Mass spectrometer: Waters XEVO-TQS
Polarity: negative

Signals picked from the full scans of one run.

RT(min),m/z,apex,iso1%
3.09,146.681,2.9e6,-
3.09,97.114,2.1e6,-
3.09,219.106,2.1e6,-
3.09,60.354,1.8e6,-
3.13,338.973,1.6e6,-
3.13,324.630,1.3e6,-
3.16,173.321,3.7e6,-
3.16,154.814,2.5e6,-
3.16,296.713,2.1e6,-
3.16,255.605,1.8e6,-
3.16,203.418,1.7e6,-
3.19,310.800,3.4e6,-
3.19,218.914,2.8e6,-
3.19,297.290,1.8e6,-
3.23,339.165,1.9e6,-
3.23,123.627,1.6e6,-
3.26,154.878,2.4e6,-
3.26,235.051,1.2e6,-
3.30,205.467,2.3e6,-
3.30,136.755,1.8e6,-
3.30,194.965,1.8e6,-
3.30,338.781,1.7e6,-
3.30,203.738,1.5e6,-
3.33,296.906,2.1e6,-
3.33,313.489,1.7e6,-
3.33,314.258,1.6e6,-
3.33,238.893,1.2e6,-
3.33,339.421,1.1e6,-
3.33,328.728,1.1e6,-
3.36,292.936,1.8e6,-
3.36,123.883,1.6e6,-
3.36,296.970,1.3e6,-
3.40,255.221,1.6e6,-
3.40,203.610,1.6e6,-
3.40,233.130,1.6e6,-
3.40,306.894,1.2e6,-
3.43,283.587,2.4e6,-
3.43,154.622,2.4e6,-
3.43,219.170,2.1e6,-
3.47,136.947,2.1e6,-
